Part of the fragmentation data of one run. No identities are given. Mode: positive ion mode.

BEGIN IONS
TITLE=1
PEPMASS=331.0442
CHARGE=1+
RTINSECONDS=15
80.9481 100
287.0557 67
82.9452 66
243.0653 44
96.9220 40
331.0489 38
225.0553 36
56.9653 23
269.0446 22
305.0661 18
END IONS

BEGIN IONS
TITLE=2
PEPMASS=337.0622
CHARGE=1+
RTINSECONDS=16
337.0622 100
204.0246 28
132.0033 17
279.0568 16
203.0768 14
175.0456 9
138.0526 8
247.0667 6
217.0562 6
146.0188 6
END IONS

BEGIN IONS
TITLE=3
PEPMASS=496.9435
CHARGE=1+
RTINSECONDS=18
403.0085 100
460.9673 21
80.9481 17
82.9452 13
96.9220 10
135.0031 9
438.8172 7
463.7792 6
381.0217 6
END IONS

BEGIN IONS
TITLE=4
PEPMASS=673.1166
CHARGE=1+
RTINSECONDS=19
337.0625 100
315.0804 63
381.0272 36
204.0234 14
80.9482 7
193.9771 7
387.4436 6
411.0638 6
140.9115 6
86.0381 5
END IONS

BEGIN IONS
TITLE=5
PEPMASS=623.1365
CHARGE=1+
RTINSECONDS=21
331.0453 100
287.0553 42
243.0651 18
225.0555 15
305.0662 13
269.0454 12
56.9653 6
199.0761 5
251.0326 5
287.7137 4
END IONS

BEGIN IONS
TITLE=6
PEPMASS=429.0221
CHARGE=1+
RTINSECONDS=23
331.0450 100
287.0560 65
243.0660 33
225.0551 30
305.0671 22
269.0451 21
261.0739 9
349.0527 7
199.0753 6
80.9482 6
END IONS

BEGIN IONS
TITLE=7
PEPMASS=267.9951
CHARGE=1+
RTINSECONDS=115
225.9691 100
199.0280 73
117.0575 41
262.9901 34
181.0170 30
143.0728 23
217.0373 11
184.0037 9
183.0329 7
110.0823 6
END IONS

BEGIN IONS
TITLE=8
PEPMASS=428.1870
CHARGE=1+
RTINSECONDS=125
126.1279 100
127.1313 69
428.1878 27
380.1847 4
390.2155 1
END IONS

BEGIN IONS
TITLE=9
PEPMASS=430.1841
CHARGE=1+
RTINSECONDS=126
126.1278 100
127.1314 85
430.1862 27
128.1347 8
53.9767 6
286.7233 6
81.0920 5
132.1288 5
79.9969 5
59.9145 5
END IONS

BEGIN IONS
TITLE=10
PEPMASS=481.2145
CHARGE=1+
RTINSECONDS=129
182.1541 100
423.1722 55
124.1121 53
481.2117 21
387.1950 7
375.1661 4
422.9502 3
362.7507 3
179.1732 3
82.0653 3
END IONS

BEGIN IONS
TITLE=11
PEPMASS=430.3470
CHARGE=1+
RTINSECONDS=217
359.2890 100
377.2986 35
358.2838 23
217.1893 9
341.2799 8
323.2668 6
359.3341 5
163.1426 4
231.2044 4
227.1438 4
END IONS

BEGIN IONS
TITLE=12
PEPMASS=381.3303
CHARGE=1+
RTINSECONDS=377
381.3305 100
145.0430 18
129.0480 12
363.3203 11
365.2977 10
230.8772 8
178.9482 7
183.0614 6
106.8540 6
57.9043 5
END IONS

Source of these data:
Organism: Homo sapiens
MS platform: Q Exactive
Study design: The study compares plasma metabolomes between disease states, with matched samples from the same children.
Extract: methanol-water 4:1
Clinical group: other illness (unspecified)
Method: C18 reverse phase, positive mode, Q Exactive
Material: blood plasma
Study: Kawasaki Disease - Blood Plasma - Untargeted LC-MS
